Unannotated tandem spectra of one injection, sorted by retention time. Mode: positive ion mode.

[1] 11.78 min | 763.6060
408.3165,13.02
407.3116,47.34
404.2832,2.19
381.2878,3.72
380.2844,23.00
379.2806,100.00
184.0723,6.51

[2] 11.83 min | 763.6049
408.3159,10.78
407.3123,45.31
381.2868,2.88
380.2840,23.88
379.2807,100.00
184.0728,3.16

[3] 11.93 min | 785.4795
785.4793,100.00
783.4608,4.50
535.2843,8.50
492.2648,4.47
491.2632,22.99
447.3049,4.23
441.3305,3.92
403.2793,3.10
185.0772,5.38
184.0733,77.29

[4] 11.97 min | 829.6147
449.3143,4.11
448.3114,24.51
447.3074,100.00
406.3012,6.35
405.2965,30.52
403.2810,5.84
387.2859,3.67

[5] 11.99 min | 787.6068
785.4820,10.47
447.3130,2.23
407.3089,5.64
406.2989,25.90
405.2968,100.00
403.2784,6.69
250.1795,2.32
185.0769,2.53
184.0728,24.67

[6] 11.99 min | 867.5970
486.3607,10.16
485.3595,36.52
448.3124,10.62
447.3071,100.00
445.2861,2.89
444.2810,12.95
443.2758,45.87
383.2546,2.71

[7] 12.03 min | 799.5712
449.3160,2.68
448.3109,25.22
447.3066,100.00
387.2833,2.16
376.2515,4.11
375.2491,15.86

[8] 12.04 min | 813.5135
813.5104,100.00
811.5349,2.38
536.2899,5.73
535.2878,10.85
520.2930,3.44
519.2938,13.10
447.3157,5.68
405.2946,2.73
391.2827,2.56
184.0731,16.31

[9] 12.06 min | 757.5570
407.3078,2.71
406.2997,18.30
405.2960,77.64
403.2938,4.10
402.3079,2.34
377.2596,4.97
376.2535,24.21
375.2503,100.00
185.0750,4.01
184.0728,67.14

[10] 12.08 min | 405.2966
405.2953,100.00
339.2227,7.01
323.2976,2.85
321.2151,3.01
293.1357,2.45
154.0529,2.40
137.0575,2.21
136.0408,11.10
133.1048,2.21
125.0196,3.22

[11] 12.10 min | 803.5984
423.2972,2.53
422.2935,13.94
421.2917,56.49
420.2752,5.20
419.2754,19.91
406.2994,24.80
405.2958,100.00
361.2708,2.24
359.2528,2.42
184.0736,4.23

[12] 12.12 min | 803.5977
423.2978,2.93
422.2934,21.13
421.2909,85.11
420.2820,3.07
419.2727,12.92
407.3043,3.11
406.3002,26.86
405.2960,100.00
361.2705,3.32
125.0220,2.92

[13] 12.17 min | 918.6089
526.3173,6.19
509.3103,4.50
508.3062,8.59
492.3063,6.31
491.2987,33.91
490.2952,100.00
357.2767,5.03
338.2541,7.50
337.2521,26.22
319.2399,5.74

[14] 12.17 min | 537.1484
357.0648,19.81
356.0699,26.32
355.0691,81.05
300.0616,21.50
299.0615,58.54
286.0096,15.09
285.0089,100.00
266.9979,19.89
225.0432,73.39
223.0627,62.45

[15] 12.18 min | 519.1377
359.0359,12.37
344.9780,30.86
301.0545,12.08
300.0612,27.76
299.0599,100.00
281.0519,18.38
239.0962,11.16
225.0453,12.71
167.0544,35.18
149.0444,20.57

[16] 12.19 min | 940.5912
940.5884,100.00
938.5557,5.22
548.2913,3.86
490.3125,3.39
327.1387,3.56
287.1855,3.61
237.1111,3.73
193.0879,4.37
181.0812,8.87
123.0388,4.28

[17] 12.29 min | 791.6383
789.5433,3.86
409.3214,5.62
408.3159,25.61
407.3122,100.00
406.2968,8.20
405.2943,21.83
362.3047,3.69
250.1763,13.28
236.1627,6.46
184.0719,15.78

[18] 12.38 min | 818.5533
659.4897,15.81
658.4746,20.47
640.4700,14.27
422.3235,19.78
360.2283,19.78
300.2614,21.83
299.2576,100.00
280.2628,10.58
262.2526,24.93
184.0722,9.82

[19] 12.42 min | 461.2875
461.2872,14.48
414.3496,7.21
401.2675,9.33
205.1236,6.13
166.0934,13.28
165.0905,100.00
164.0829,8.73
137.0949,7.05
136.0782,6.38
109.1010,6.48

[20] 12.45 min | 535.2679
535.2697,100.00
508.2744,4.12
507.2757,11.94
506.2480,3.57
448.2134,2.68
447.2188,8.15
436.2677,3.25
435.2516,5.99
433.1936,4.82
282.2751,4.32

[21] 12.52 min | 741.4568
741.4534,100.00
492.2674,14.27
491.2635,39.62
491.1997,6.26
445.2938,4.56
342.2756,6.54
335.2260,4.32
195.0042,4.40
184.0708,11.30
149.1336,3.88

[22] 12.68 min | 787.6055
423.3100,2.68
407.3031,3.05
406.2993,22.50
405.2961,100.00
185.0759,2.04
184.0727,24.84

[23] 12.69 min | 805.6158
425.3124,3.63
424.3107,25.73
423.3065,99.02
407.3001,3.33
406.3003,24.43
405.2957,100.00
363.2837,2.37
184.0724,5.78
125.0206,2.87

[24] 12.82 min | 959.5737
959.5707,100.00
956.5986,1.43
797.5204,2.82
682.3430,6.92
681.3398,10.70
566.3456,1.36
519.3173,1.32
303.1299,1.30
259.2049,1.73
184.0774,1.82

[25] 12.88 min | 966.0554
962.5820,27.10
833.4513,22.55
831.4570,31.35
659.3747,19.67
497.3120,33.69
336.2628,19.60
335.2574,100.00
335.1510,31.20
261.2200,28.54
145.0497,21.74

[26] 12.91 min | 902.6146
884.5952,3.57
849.5898,3.61
494.3058,3.15
493.3164,28.86
492.3095,100.00
358.2805,3.59
357.2769,10.10
339.2688,14.47
229.1591,3.45
201.1661,4.68

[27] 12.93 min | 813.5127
813.5118,100.00
535.2857,11.23
520.2986,7.89
519.2874,13.43
449.3202,8.87
411.3482,5.38
410.3329,5.88
409.3217,6.68
385.2789,4.52
184.0731,47.07

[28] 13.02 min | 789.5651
789.5629,100.00
787.5466,7.81
772.5577,3.91
771.5463,5.25
415.2844,3.85
397.2661,7.13
313.2862,3.59
295.1486,4.93
185.0756,9.01
184.0714,47.39

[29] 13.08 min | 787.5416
787.5461,16.80
784.5734,2.17
185.0752,10.45
184.0730,100.00

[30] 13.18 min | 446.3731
429.3654,10.72
428.3649,37.11
205.1222,19.31
203.1052,7.39
191.1068,8.06
177.0909,9.48
166.0938,8.72
165.0902,100.00
164.0826,23.83
137.0963,4.81

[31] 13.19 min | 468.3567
468.3528,100.00
406.3080,4.72
305.2838,15.53
214.1168,5.08
205.1188,4.72
201.1703,4.61
186.0637,26.73
171.0816,4.54
160.0733,15.76

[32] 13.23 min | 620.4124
558.0165,31.93
541.0089,8.47
540.0062,100.00
477.9901,36.87
475.9950,19.21
455.9866,18.18
415.9698,12.18
413.9756,12.90
393.9698,22.17
331.9552,8.91

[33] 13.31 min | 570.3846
570.3819,24.34
515.3270,7.34
514.3180,25.95
502.3208,30.57
302.0631,11.52
250.1109,41.97
196.0646,32.67
194.0505,25.00
183.0500,8.15
182.0489,100.00

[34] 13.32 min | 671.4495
671.4451,100.00
669.4664,7.59
611.3141,9.29
391.2147,20.50
336.1870,16.81
335.1812,35.67
323.1758,7.73
264.2693,11.77
236.2331,11.63
135.1197,7.73

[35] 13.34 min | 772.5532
772.5427,3.89
770.4844,2.84
769.5031,3.15
380.3213,3.34
363.3076,23.96
362.3050,100.00
314.2711,2.92
313.2724,23.47
184.0712,9.36
142.0867,5.23

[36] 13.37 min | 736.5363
736.5316,100.00
718.5186,1.35
717.5174,4.26
612.4510,1.07
611.4584,1.70
610.4405,2.70
592.4346,4.98
503.3917,1.16
184.0746,3.06
151.0750,1.16

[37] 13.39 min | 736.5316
736.5322,100.00
718.5305,1.43
717.5242,3.33
611.4436,0.96
610.4479,3.90
593.4279,0.85
592.4311,2.77
556.4667,0.85
342.2812,0.93
184.0720,1.90

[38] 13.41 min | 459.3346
459.3369,42.77
239.1365,4.12
238.1031,5.06
237.1012,13.24
225.0989,13.95
224.0936,100.00
224.0553,6.95
223.0863,9.48
145.0860,6.88
144.0794,18.96

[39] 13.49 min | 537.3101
537.3093,100.00
311.2927,36.38
302.3026,2.63
284.2949,25.98
283.2633,20.70
282.2826,2.70
274.2760,4.10
262.2510,4.51
256.2618,48.41
102.0895,1.97

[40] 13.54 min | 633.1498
633.1481,100.00
358.0674,5.22
357.0677,12.81
355.0711,4.37
301.0624,9.64
299.0589,6.84
285.0066,5.02
226.0428,4.61
225.0440,6.35
223.0598,6.70

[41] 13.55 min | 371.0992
303.0213,15.89
300.0651,11.48
299.0606,39.58
286.0064,20.85
285.0092,100.00
283.0316,24.77
281.0526,12.74
268.9820,24.89
267.0001,23.93
167.0555,15.89

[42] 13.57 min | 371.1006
303.0164,12.84
300.0605,10.57
299.0591,42.87
286.0120,25.68
285.0094,100.00
283.0296,16.20
281.0526,16.49
268.9778,36.06
266.9970,31.03
167.0560,11.61

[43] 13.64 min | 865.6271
865.6245,85.55
845.5898,8.56
521.5074,13.38
520.5096,20.74
504.5148,6.87
502.5013,20.31
282.2855,6.79
265.2687,45.65
264.2676,100.00
252.2751,6.93

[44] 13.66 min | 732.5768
729.5253,8.53
415.3034,34.57
414.3029,100.00
339.2659,33.33
322.2599,13.60
321.2605,10.31
252.1602,9.16
211.1486,9.16
201.1655,22.30
184.0722,65.62

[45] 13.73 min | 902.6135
885.6111,3.41
866.5960,3.84
510.3148,6.64
494.3159,3.73
493.3156,30.18
492.3094,100.00
357.2768,7.83
340.2731,4.76
339.2639,14.04
321.2552,4.17

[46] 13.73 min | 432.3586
203.1118,4.69
192.1104,14.71
191.1064,100.00
189.0929,10.24
165.0904,7.78
164.0814,31.45
163.1084,4.24
152.0829,9.52
151.0751,16.22
135.0833,4.56

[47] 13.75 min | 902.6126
884.5971,2.98
510.3189,4.81
494.3174,6.11
493.3125,34.52
492.3103,100.00
358.2854,2.71
357.2786,8.51
340.2715,3.27
339.2679,13.51
321.2570,4.04

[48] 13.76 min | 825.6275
753.5745,2.71
415.3227,4.84
399.3180,4.04
398.3145,26.42
397.3099,100.00
379.2981,3.69
358.2781,2.79
357.2773,14.12
255.2086,4.08
241.1928,2.83

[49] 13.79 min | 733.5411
733.5387,100.00
731.4786,12.74
730.5676,5.24
338.2534,5.80
303.2308,5.54
193.0823,3.84
185.0749,9.91
184.0738,40.70
149.1303,4.41
123.0402,3.80

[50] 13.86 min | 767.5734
359.2809,3.71
358.2830,15.76
357.2785,100.00
339.2639,6.93
275.1972,3.38
247.1704,4.79
195.1365,4.24
189.1640,3.57
184.0730,19.82
149.1342,3.65

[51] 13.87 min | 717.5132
715.5184,18.60
714.4926,7.74
436.2790,20.46
435.2733,100.00
417.2600,8.81
333.2349,15.12
282.2774,8.17
265.2745,7.95
264.2651,14.14
184.0742,13.35

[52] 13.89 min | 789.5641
789.5648,100.00
787.5704,1.97
787.5423,1.60
415.2806,7.31
398.2857,1.56
397.2664,3.86
358.2809,1.93
186.0753,2.00
185.0721,3.65
184.0739,15.84

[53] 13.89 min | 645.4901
645.4897,100.00
643.4608,6.63
399.2302,6.24
391.2052,21.68
336.1790,6.49
335.1835,26.54
313.2723,9.66
236.9478,5.25
187.1471,5.99
107.0862,5.50

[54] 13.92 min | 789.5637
789.5633,100.00
416.2842,1.21
415.2795,6.27
398.2736,1.26
397.2675,5.91
359.2869,0.57
358.2853,1.10
357.2789,1.18
185.0750,0.88
184.0730,6.18

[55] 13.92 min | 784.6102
713.5465,3.90
358.2803,17.03
357.2780,55.08
340.2668,2.40
339.2596,2.67
247.1653,2.72
207.1395,2.20
185.0757,7.28
184.0726,100.00
125.0016,2.29

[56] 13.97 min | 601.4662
601.4645,100.00
599.4600,13.37
357.2677,16.16
209.0689,7.58
197.0761,7.84
185.1308,11.57
163.0389,8.11
157.1006,6.65
133.1015,8.98
121.1007,10.37

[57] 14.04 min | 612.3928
612.3997,35.89
556.3285,22.07
545.3339,12.17
544.3302,35.55
251.1163,6.94
250.1120,38.82
196.0649,39.89
194.0484,16.14
183.0469,6.86
182.0490,100.00

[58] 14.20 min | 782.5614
466.2835,4.47
465.2913,12.08
464.2815,63.43
362.3042,6.24
354.1735,4.00
339.2671,11.06
337.2758,6.49
321.2531,6.04
215.1820,4.57
184.0732,100.00

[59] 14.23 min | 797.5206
797.5181,100.00
795.6052,4.36
794.5480,4.36
538.5010,5.38
520.3062,8.31
519.2916,34.72
498.3149,4.46
367.2996,6.40
185.0805,4.04
184.0723,18.98

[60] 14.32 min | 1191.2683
833.4464,13.26
832.4612,14.10
831.4626,43.73
498.3112,33.45
497.3091,100.00
336.2683,10.87
335.2562,52.15
335.1492,18.68
261.2238,19.14
145.0499,9.15

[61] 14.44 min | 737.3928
735.5322,7.70
706.3652,11.36
705.3649,25.10
343.2809,26.17
342.2779,100.00
318.0557,9.89
306.2785,16.05
288.0246,6.62
286.0252,14.81
184.0714,20.04

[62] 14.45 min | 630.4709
630.4700,93.39
351.2471,22.65
349.2290,100.00
337.2681,20.84
279.2227,20.44
252.2301,33.68
189.1644,20.05
149.0936,25.25
145.0595,57.33
106.0499,21.85

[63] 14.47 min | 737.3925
735.5449,7.31
707.3640,16.24
706.3680,19.86
705.3646,33.03
346.0815,18.43
343.2859,25.61
342.2788,100.00
318.0550,19.27
306.2820,9.79
286.0266,22.12

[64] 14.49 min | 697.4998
697.5071,66.31
695.5373,5.38
573.4847,7.32
522.5216,5.57
520.5077,6.95
402.2719,17.90
401.2673,100.00
264.2665,44.97
264.2353,5.43
252.2600,5.57

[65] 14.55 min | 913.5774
913.5811,100.00
911.6265,7.09
775.3680,5.55
751.5450,6.52
315.2805,5.69
277.1768,6.18

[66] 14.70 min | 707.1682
707.1671,100.00
597.4854,10.33
495.2623,11.05
362.0195,9.00
361.0233,10.10
357.0641,15.36
356.0743,20.96
355.0731,13.64
301.0695,9.95
299.0569,12.25

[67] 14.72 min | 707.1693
707.1689,100.00
361.0282,5.87
360.0247,4.22
358.0693,4.75
357.0672,9.55
356.0721,9.01
355.0700,8.42
299.0605,5.57
287.0061,4.39
223.0626,9.00

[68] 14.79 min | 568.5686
568.5661,80.91
313.3276,5.99
312.3244,30.64
312.2987,12.67
311.2933,74.32
285.2950,12.57
284.2928,100.00
283.2611,27.91
282.2762,8.01
137.1322,5.99

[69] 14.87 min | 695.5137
695.5217,100.00
693.5153,3.43
593.4597,2.57
416.2496,4.65
415.2470,11.67
402.2713,2.59
401.2676,7.57
395.2506,3.84
318.2130,3.22
317.2077,5.87

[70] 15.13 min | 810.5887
510.3199,5.61
493.3132,17.03
492.3090,39.21
357.2724,5.16
339.2700,17.98
321.2548,9.52
236.0918,6.37
185.0755,8.95
184.0726,100.00
159.1180,5.91

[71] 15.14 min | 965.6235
965.6167,100.00
804.5806,3.61
685.4325,5.49
682.3300,4.24
681.3425,6.92

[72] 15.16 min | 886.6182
850.5827,6.37
496.3285,7.62
495.3282,24.84
494.3266,100.00
358.2811,5.94
357.2773,28.98
342.2846,4.92
341.2776,14.94
332.1797,4.79
323.2699,6.96

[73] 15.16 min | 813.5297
813.5294,43.90
811.6016,8.14
711.4980,8.33
493.3142,35.57
492.3079,60.16
339.2695,20.54
316.1444,8.08
185.0783,8.14
184.0732,100.00
135.1228,8.56

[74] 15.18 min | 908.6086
908.5994,100.00
906.5840,18.57
517.3165,8.70
415.2825,8.56
305.9917,5.45
124.0844,8.97

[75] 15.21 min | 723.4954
686.4385,28.78
685.4346,100.00
663.4492,8.86
608.3939,5.84
607.3889,15.94
552.3309,10.38
551.3314,17.52
496.2696,6.90
495.2653,18.24
439.2044,4.32

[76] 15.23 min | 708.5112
664.4548,22.09
663.4528,43.48
608.3976,25.24
607.3904,65.19
553.3279,7.59
552.3291,27.64
551.3267,100.00
496.2686,35.21
495.2664,85.40
439.1996,17.53

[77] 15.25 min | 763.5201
763.5304,7.54
760.5665,6.05
648.4119,6.05
551.3364,9.16
343.2345,6.77
185.0781,15.87
184.0714,100.00
102.1259,6.23
101.0703,34.18
95.0828,6.59

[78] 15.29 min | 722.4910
685.4346,100.00
664.4542,9.38
663.4530,29.83
608.3926,18.86
607.3902,42.16
552.3322,21.29
551.3272,54.88
496.2681,17.32
495.2651,59.57
439.2029,7.79

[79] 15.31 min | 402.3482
402.3495,27.51
278.0795,22.29
264.0425,20.42
262.0486,38.11
177.0910,83.98
150.0672,23.60
147.1162,21.11
138.0648,39.55
137.0582,100.00
136.0520,28.15

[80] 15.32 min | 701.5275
701.5278,57.86
699.4825,13.16
698.4967,7.79
669.4711,8.61
641.5086,16.03
417.2643,12.52
402.2669,30.37
401.2657,100.00
323.2529,16.26
175.0425,6.88

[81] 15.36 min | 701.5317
701.5339,68.02
699.5477,4.61
698.5486,6.84
403.2754,2.56
402.2693,22.73
401.2657,100.00
323.2571,6.27
299.2349,2.02

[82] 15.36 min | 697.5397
697.5385,100.00
599.4988,4.35
401.2654,99.22
401.2225,10.71
323.2527,18.77
320.2625,3.87
301.2517,15.66
125.0201,4.93
113.0609,4.82
95.0874,3.71

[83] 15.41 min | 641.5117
641.5122,100.00
357.2786,3.16
342.2466,2.91
341.2455,10.06
324.2598,2.73
323.2519,14.34
123.0832,2.98

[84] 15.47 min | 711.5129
711.5182,60.64
664.4539,31.84
663.4506,42.26
608.3933,46.12
607.3918,60.55
599.5056,26.12
552.3316,70.75
551.3294,100.00
496.2684,42.24
495.2664,94.14

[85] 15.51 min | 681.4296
608.3991,23.85
607.3906,44.70
569.3034,33.01
552.3314,28.56
551.3257,64.84
513.2416,40.58
496.2681,31.45
495.2617,100.00
481.2162,34.35
439.2025,20.84

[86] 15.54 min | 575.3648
573.4865,9.35
558.4518,9.92
476.3501,44.31
475.3504,100.00
352.2520,53.81
335.2373,10.76
334.2391,68.36
242.2440,14.27
209.0557,66.80
123.0424,8.01

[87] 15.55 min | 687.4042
685.5517,3.28
685.4343,100.00

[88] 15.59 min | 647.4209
647.4219,100.00
591.3620,11.57
536.3054,7.98
535.2909,10.55
480.2285,7.93
479.2319,13.07
476.3607,6.91
423.1696,14.20
323.2377,7.50
107.0824,6.85

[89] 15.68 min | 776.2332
429.0899,24.34
371.1014,34.99
359.0296,54.10
356.0670,26.88
355.0683,100.00
300.0617,19.98
299.0596,64.01
285.0067,38.57
225.0410,22.25
223.0642,37.62

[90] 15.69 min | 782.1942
782.1869,100.00
361.0266,10.11
359.0265,8.00
358.0696,12.54
357.0695,19.55
356.0716,10.19
355.0722,14.21
301.0590,9.58
299.0615,8.52
225.0592,7.90

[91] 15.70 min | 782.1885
782.1873,100.00
361.0243,6.12
360.0276,6.29
358.0677,9.60
357.0681,16.61
356.0705,11.65
355.0684,7.40
301.0602,5.81
299.0616,7.34
184.0721,6.55

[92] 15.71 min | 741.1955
739.5485,89.50
461.2873,34.06
415.0345,19.40
359.0268,49.95
300.0621,25.59
299.0603,100.00
285.0102,15.73
239.0943,28.03
225.0422,28.00
167.0541,38.04

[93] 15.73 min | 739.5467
739.5475,100.00
462.2896,10.81
461.2870,33.62
415.0357,9.28
359.0258,14.15
344.9807,8.82
299.0615,23.18
239.0939,10.57
225.0451,10.20
167.0565,12.08

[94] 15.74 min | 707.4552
705.5110,15.62
663.4469,36.35
608.3931,27.81
607.3945,61.91
596.4777,14.12
595.4761,20.97
552.3310,40.21
551.3307,100.00
496.2719,22.90
495.2698,71.00

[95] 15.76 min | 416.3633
416.3623,11.90
191.1049,39.99
177.0842,6.90
176.0808,6.00
152.0811,11.42
151.0754,100.00
150.0672,30.69
123.0793,11.26
122.0714,10.94
119.0865,6.90

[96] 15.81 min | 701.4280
701.4256,100.00
699.5273,14.25
671.3859,8.11
643.5301,10.57
573.4950,6.74
417.2665,6.94
401.2664,4.48
319.2557,4.20
211.0952,3.87
205.0902,4.68

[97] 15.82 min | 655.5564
653.4818,10.88
375.2534,4.35
373.2317,4.39
296.2688,10.43
295.2618,42.90
295.2260,7.17
278.2598,14.78
277.2514,100.00
113.0600,18.69
95.0543,4.91

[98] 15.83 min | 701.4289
701.4302,100.00
699.5192,6.15
687.1171,0.90
671.3738,1.81
643.5305,3.30
573.4852,1.31
569.4595,0.88
417.2720,1.03
319.2684,0.92
301.2523,1.17

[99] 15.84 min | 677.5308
677.5308,80.22
661.4373,8.18
605.3760,15.14
551.3285,6.29
549.3121,15.17
495.2624,5.69
493.2488,7.55
378.2698,21.53
377.2664,100.00
323.2537,7.57

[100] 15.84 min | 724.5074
686.4360,26.54
685.4342,100.00
662.4362,5.92
661.4360,13.28
607.3904,6.80
606.3750,6.25
605.3730,9.47
551.3290,10.50
549.3171,11.92
495.2620,10.23

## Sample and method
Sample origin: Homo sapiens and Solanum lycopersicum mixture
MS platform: maXis
Study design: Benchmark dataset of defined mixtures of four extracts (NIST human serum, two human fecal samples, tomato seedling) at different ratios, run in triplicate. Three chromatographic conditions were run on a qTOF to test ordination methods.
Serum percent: 0
Extract: 70/30 methanol/water, SPE Oasis HLB
Material: mixture of human serum (NIST SRM 1950), human fecal extracts and tomato seedling extract
Data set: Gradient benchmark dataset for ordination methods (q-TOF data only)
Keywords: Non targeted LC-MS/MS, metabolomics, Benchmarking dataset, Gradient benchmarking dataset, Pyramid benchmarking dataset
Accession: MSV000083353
